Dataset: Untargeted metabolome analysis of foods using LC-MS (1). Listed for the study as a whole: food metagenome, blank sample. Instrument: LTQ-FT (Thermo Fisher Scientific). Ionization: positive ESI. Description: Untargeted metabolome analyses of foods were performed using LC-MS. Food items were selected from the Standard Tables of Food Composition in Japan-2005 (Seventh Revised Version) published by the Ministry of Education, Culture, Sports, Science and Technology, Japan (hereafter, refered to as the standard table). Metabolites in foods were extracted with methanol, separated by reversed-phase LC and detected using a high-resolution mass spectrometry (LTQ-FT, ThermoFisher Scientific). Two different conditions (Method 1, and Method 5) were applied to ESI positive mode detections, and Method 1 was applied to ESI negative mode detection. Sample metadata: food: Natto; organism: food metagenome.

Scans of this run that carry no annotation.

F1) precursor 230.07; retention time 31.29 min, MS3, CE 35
69.9149 5
115.9146 5
133.0092 19
195.1156 2
212.0450 8
213.1273 100

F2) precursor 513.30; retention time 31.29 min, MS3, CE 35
213.2073 8
230.1413 49
284.0537 4
301.1728 25
322.1597 1
353.4604 2
364.1780 20
381.2730 77
384.4943 1
399.3508 3
433.3304 3
467.4022 7
479.0168 4
496.2746 100

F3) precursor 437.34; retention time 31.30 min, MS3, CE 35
137.9883 5
156.0643 1
179.1654 2
180.0498 2
191.1800 1
195.1537 2
207.1362 1
225.1435 79
243.0515 100
322.2287 3
332.2127 38
340.2694 16
350.1728 10
401.2814 1
419.3119 96

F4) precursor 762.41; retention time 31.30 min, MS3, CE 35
225.0212 4
242.8809 2
322.2725 4
389.3237 2
391.3067 3
401.3015 7
419.3115 49
423.3417 2
437.3047 61
514.5490 2
587.2868 4
607.5019 3
631.5648 3
639.5815 3
657.4994 11
700.7315 5
717.8007 4
718.4329 13
726.3729 11
734.4520 8
744.3814 100
745.4774 3

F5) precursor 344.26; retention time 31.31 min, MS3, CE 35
141.1053 1
185.0546 5
213.0520 100
231.0273 13
247.1386 15
298.1195 3
308.0239 3
326.2088 15

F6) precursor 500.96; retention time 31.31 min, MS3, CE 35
155.2646 1
314.2274 2
369.0645 2
387.3008 1
394.4212 1
395.9064 1
400.6833 10
401.3227 8
409.8780 100
411.5830 1
412.5941 1
441.2427 3
454.1954 1
464.3045 5
470.1950 4
482.2964 15
483.3070 4

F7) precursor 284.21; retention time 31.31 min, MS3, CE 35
125.9277 4
167.0806 3
187.0263 100
195.0497 21
213.2328 4
266.0860 3

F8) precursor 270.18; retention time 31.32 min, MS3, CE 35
157.1479 1
172.9978 100
195.0819 21
251.9988 2

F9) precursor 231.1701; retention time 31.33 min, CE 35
71.9696 67
85.9855 7
132.0146 56
141.9949 1
185.0894 100
202.9234 3
211.7755 1
213.0493 91
222.1778 4
225.7677 1

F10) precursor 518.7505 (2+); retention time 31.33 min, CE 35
201.0639 8
344.1843 98
377.3162 5
387.2901 5
400.9449 13
409.8738 100
418.7227 6
482.3635 6
492.1930 5
500.6202 94
501.3361 16
509.9398 30
532.3338 5
620.4673 18
660.4711 5
686.4301 6
749.5668 7
836.4646 65
837.5728 15
904.4724 17
923.4943 13
924.5425 5

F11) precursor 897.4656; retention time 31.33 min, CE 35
664.5897 1
685.3693 100
751.4250 3
879.2790 1

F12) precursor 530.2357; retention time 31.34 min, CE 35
213.1103 6
230.1584 100
245.1266 1
253.1006 1
270.3035 2
301.0988 7
399.4213 2
400.4358 1
416.8390 1
417.5001 3
423.3388 1
490.0878 1
511.3958 2
513.3431 14
520.6348 4
521.2775 3

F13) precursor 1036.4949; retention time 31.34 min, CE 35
401.1672 2
419.3380 2
488.3234 3
496.1484 2
505.4370 4
514.3147 2
532.2860 9
603.3323 2
620.4280 4
642.3712 4
660.3682 17
704.4811 2
757.4319 2
819.5548 4
836.6038 3
886.5514 2
904.4694 13
922.5869 2
983.4446 2
1001.5554 6
1018.6912 15
1019.5120 100

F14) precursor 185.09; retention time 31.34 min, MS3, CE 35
54.9187 1
72.0312 22
86.0045 100
114.0118 14
116.8536 1
143.7943 2
155.9048 4
156.8932 22

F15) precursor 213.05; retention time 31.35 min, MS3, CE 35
185.1509 100

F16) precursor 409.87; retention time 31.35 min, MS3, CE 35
133.0326 2
198.8943 7
241.2526 2
292.9342 2
314.2119 22
352.6992 2
355.1389 2
360.2731 3
377.2210 5
378.1412 8
386.9557 4
387.9006 3
390.1504 1
392.4548 24
395.8694 2
396.4730 2
400.9698 100
401.8741 7

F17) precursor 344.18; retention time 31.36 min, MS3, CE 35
131.8835 1
167.0326 1
185.0806 11
213.1025 100
231.0841 10
247.0783 13
297.9125 2
326.1836 11

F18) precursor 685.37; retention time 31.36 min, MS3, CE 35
226.1438 7
234.1322 8
305.2015 10
323.2027 27
345.2704 12
355.2292 27
424.2823 26
442.2134 12
452.3608 98
456.2820 9
470.3376 8
473.2328 46
491.2499 6
511.3878 11
521.2908 24
539.3879 100
557.3913 39
570.3503 8
588.3884 100
650.3687 20
667.4001 95
668.3868 93

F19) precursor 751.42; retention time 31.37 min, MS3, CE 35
327.4366 9
355.3571 5
395.3258 10
406.2654 12
424.2292 7
452.3607 39
458.0826 9
539.3837 30
551.4572 6
567.2326 4
604.7430 6
620.2944 5
634.7110 8
636.5734 5
646.4975 37
652.2936 44
705.4146 6
707.5644 14
716.6077 5
723.3209 48
733.4153 100
734.5634 49

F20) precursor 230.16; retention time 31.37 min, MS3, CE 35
69.9566 7
115.9054 3
132.9847 26
155.2076 1
184.0321 1
194.9746 2
202.0004 1
212.0513 8
213.0952 100

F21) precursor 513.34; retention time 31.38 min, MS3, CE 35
187.0336 6
213.1601 11
230.1695 55
250.1733 7
268.9062 3
270.2512 3
284.0816 10
301.2458 13
328.4916 3
364.1047 26
381.2028 100
384.3529 12
399.3708 5
433.4650 5
444.2087 4
467.6365 2
479.5427 2
485.2570 5
496.1400 85

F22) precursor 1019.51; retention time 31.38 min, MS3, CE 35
445.1822 8
488.2946 14
603.4027 12
660.4111 14
714.3986 12
732.4444 11
739.4902 8
775.4457 26
783.5803 9
801.3658 11
819.4729 44
870.4042 12
888.4330 10
891.3383 39
904.5717 11
906.2661 13
922.4323 8
965.6167 16
973.5416 10
983.5117 30
991.4973 10
1001.5084 100

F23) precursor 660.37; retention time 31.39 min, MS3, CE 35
226.0982 5
270.0064 4
325.4199 4
337.3354 6
373.3557 3
381.1010 16
382.4224 14
399.0729 6
417.0226 5
417.6396 6
426.7139 5
442.1854 8
457.5007 9
460.2422 8
478.1774 5
496.0955 22
504.3185 15
514.2344 19
532.2319 100
580.4869 3
624.6773 5
642.3433 51

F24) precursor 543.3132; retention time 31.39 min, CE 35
227.1589 4
230.0886 65
244.1481 100
245.0712 9
299.2729 2
313.1040 1
314.2777 4
331.2342 28
343.2743 14
393.2416 1
397.4266 1
430.2716 2
450.4963 5
468.2360 5
499.3697 2
501.2851 1
506.7752 2
507.4322 2
524.1714 2
525.3584 48
533.5906 3
534.4386 3

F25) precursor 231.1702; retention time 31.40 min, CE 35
71.9904 69
86.0285 8
132.0281 67
185.0538 100
186.0399 2
213.0199 85
214.2269 1

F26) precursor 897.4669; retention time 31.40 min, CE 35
664.4529 1
685.4082 100
751.4824 3
879.4424 1

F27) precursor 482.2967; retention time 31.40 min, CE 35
173.0120 1
186.9566 2
270.2145 32
284.1425 100
295.9467 1
317.1489 1
433.5117 1
437.3998 2
447.1671 2
464.0678 3
465.2073 2
473.0698 2
474.0202 3

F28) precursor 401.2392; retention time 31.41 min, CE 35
140.0618 3
157.0253 18
173.0377 2
183.1133 2
187.0530 78
188.0651 2
211.1050 6
225.1798 21
242.1964 29
245.2783 2
253.1506 12
265.2368 1
270.1876 60
271.2995 13
288.2227 55
342.2473 4
344.3398 1
355.3800 1
365.4226 4
384.3109 100
392.1009 2

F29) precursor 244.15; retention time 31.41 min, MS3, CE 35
129.9437 12
147.0235 100
198.1323 3
226.0806 10
227.0822 89

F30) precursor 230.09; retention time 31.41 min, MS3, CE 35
69.8380 13
127.1587 1
155.0229 100
201.8811 2
212.1408 7

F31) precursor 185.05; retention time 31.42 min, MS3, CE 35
54.9312 5
69.1607 2
71.8918 12
85.9016 100
114.0281 14
117.1838 1
156.7653 10

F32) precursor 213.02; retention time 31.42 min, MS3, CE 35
101.9664 1
167.1626 4
185.1012 100

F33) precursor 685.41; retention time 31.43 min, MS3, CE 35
234.2369 9
305.2707 7
323.1570 14
327.1788 9
345.2572 6
355.2228 15
424.2685 10
442.3257 12
452.3600 86
456.4004 8
473.3866 37
511.3672 11
521.3229 24
539.3405 94
557.3519 31
571.3800 8
588.4334 100
598.3441 7
649.4372 9
650.3696 22
667.4858 80
668.4971 66

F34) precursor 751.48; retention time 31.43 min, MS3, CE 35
323.2392 17
340.4235 8
387.2995 5
416.5947 5
452.4258 27
509.4527 5
521.3370 7
533.5358 8
539.4753 7
588.3015 10
620.2758 3
634.5398 28
646.4510 9
652.5527 63
654.4233 6
660.3715 11
705.9134 15
716.3058 24
723.6057 64
733.4284 100
734.8242 7

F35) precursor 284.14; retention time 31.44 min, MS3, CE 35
97.9370 2
125.8734 6
167.1769 3
187.0616 100
195.0096 21
215.3117 1

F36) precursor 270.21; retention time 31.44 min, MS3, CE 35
126.0551 10
166.8298 1
173.0997 100
195.0766 11

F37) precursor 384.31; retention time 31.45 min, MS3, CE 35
140.0891 1
182.1560 3
210.0774 4
225.1926 100
237.3261 2
253.1933 53
271.1795 66
338.6255 2
341.5258 1
367.5116 4

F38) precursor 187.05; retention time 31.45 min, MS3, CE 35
67.9639 2
69.9215 100
141.1446 6
176.9127 1

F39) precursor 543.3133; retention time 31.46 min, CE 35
227.2038 3
230.0912 36
244.1275 100
245.1530 7
299.2032 2
314.1751 2
331.2017 20
343.2481 15
379.0704 1
397.3199 2
438.4709 1
444.4424 1
468.2057 4
524.3748 3
525.3519 29
531.2989 1
533.5013 1
534.3309 1

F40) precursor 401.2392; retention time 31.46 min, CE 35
139.8771 1
157.0410 6
183.1690 3
187.0394 100
211.1790 5
225.2111 11
242.2891 11
253.1984 7
270.1777 31
271.2796 7
288.3111 32
342.2894 2
365.3180 2
383.2543 4
384.3216 61
391.6802 2
392.4602 2
394.8067 1

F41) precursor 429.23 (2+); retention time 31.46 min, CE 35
186.9585 2
245.1185 100
328.3304 3
411.4448 1
419.5548 2
420.3152 1
557.4240 1
670.4144 8
671.5208 4

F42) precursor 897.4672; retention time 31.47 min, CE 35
664.6082 1
685.4044 100
751.5111 3
879.3926 2

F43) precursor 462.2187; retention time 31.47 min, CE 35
186.9271 1
203.1430 2
260.0432 11
286.1496 2
303.1517 9
313.1914 8
318.1553 2
331.0962 100
342.0875 1
349.2897 1
398.1263 2
416.3274 6
426.1994 12
444.1512 59
452.7795 3

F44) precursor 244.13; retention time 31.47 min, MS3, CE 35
69.8960 1
128.9831 1
129.9239 20
147.0240 100
199.1736 1
226.0764 11
227.1677 99

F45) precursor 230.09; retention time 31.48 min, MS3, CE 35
70.0100 4
127.0630 3
154.9768 100
172.8932 4
212.0777 3

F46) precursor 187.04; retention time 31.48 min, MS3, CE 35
69.9175 100
141.1577 2
143.2310 2
169.0824 5

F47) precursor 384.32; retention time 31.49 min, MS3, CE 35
112.1139 1
139.9324 3
210.0383 3
225.2044 100
235.9641 1
253.1837 33
271.2953 53
349.2407 3
367.4049 1
373.4259 4

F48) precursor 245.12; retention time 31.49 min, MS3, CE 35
69.8482 14
116.0087 4
129.9882 4
148.0128 100
199.1005 16
227.0996 82

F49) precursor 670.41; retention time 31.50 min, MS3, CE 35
197.1227 2
199.1482 3
235.2417 2
332.1896 7
342.4244 1
411.3792 8
429.3566 100
557.7513 2

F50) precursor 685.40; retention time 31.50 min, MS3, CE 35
258.2153 13
305.1498 11
323.1596 17
327.1712 9
355.2742 17
424.3718 18
442.2486 17
452.2782 78
455.3203 7
456.3799 8
473.3353 32
511.3939 10
521.3958 16
539.3599 84
557.4115 30
570.3715 8
588.4044 100
640.4822 10
649.3721 9
650.3715 15
667.3825 72
668.3813 77

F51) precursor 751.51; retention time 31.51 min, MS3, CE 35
250.3194 6
305.3888 7
323.3025 17
338.2747 9
406.4034 8
441.4011 7
442.5398 10
452.5372 45
470.1475 7
503.2939 10
539.3510 15
601.4099 9
628.5661 9
634.5339 15
637.3376 6
646.5257 11
652.5374 32
698.3796 6
705.6042 18
723.5643 50
733.5021 100
734.6406 11

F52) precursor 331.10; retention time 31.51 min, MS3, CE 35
116.9051 2
145.0000 25
158.9376 4
186.9845 2
203.0882 3
216.1497 2
242.0592 8
244.0865 14
256.0979 3
260.0875 24
267.2291 2
268.0532 2
285.0734 12
286.1809 11
287.9764 2
295.0575 5
303.1340 52
313.1567 100
314.1056 1

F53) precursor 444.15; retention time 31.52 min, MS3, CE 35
156.9529 2
185.1136 6
203.0409 3
242.2251 13
254.1803 3
260.1733 7
297.9941 3
300.1352 7
311.1473 3
313.1413 11
316.2626 5
331.2415 11
339.1653 3
355.1786 16
357.2292 4
380.2334 7
381.1485 2
398.2903 57
399.2910 9
408.3037 19
416.2338 26
426.2202 100

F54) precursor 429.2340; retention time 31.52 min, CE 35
245.1043 100
328.2786 2
328.9263 1
419.7288 1

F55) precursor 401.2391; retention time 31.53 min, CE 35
140.1259 1
157.0804 4
183.1133 1
187.1149 100
211.1446 4
216.8791 1
225.2444 5
242.2355 8
253.2306 2
270.1769 19
271.2199 5
288.2986 21
342.3139 1
344.3348 1
365.2732 1
383.2048 4
384.3927 38
392.0905 4

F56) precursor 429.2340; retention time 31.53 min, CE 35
187.0650 1
204.1469 4
245.1158 100
246.1251 16
412.2524 5

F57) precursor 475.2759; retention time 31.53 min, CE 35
199.0167 3
213.0141 8
223.1382 2
224.0767 1
227.0233 10
231.0213 34
243.2363 1
248.1133 2
249.0849 53
328.2919 6
338.1329 1
341.7996 1
356.1606 37
362.3409 2
369.2344 2
370.2483 1
438.9459 3
456.4079 11
457.2839 100
458.1310 1
465.2511 2
466.1674 1

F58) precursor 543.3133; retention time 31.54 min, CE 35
227.1913 6
230.0885 36
244.0906 100
245.1628 24
299.1741 4
314.3229 4
331.2615 20
343.2681 15
369.1460 2
412.2838 4
426.3201 5
430.2733 6
444.3694 2
450.2629 5
483.3476 2
507.1916 3
523.6725 2
524.5267 3
525.3410 27
527.5922 2
533.7455 4
534.3815 3

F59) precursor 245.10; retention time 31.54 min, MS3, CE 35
69.9525 23
102.0481 1
115.8562 3
129.9452 3
148.0182 100
164.7935 2
182.9105 1
199.0816 19
227.1567 79

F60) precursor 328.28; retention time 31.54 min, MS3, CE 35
121.6086 3
154.2510 1
197.3731 2
257.1088 6
271.9268 8
292.2152 100
292.8514 32
306.4338 13

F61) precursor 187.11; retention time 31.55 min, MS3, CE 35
69.9658 100
141.1004 2

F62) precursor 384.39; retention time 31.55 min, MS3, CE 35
210.0574 11
225.2097 100
236.1958 10
253.1993 25
254.4009 4
271.2465 43
285.0999 1
338.1616 2
341.0634 2
348.9742 3
352.7674 11
366.6263 6
367.4490 5

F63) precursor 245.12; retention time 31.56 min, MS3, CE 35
69.8864 14
116.1273 1
129.9155 6
148.0313 100
164.7862 1
199.0500 16
227.0913 84
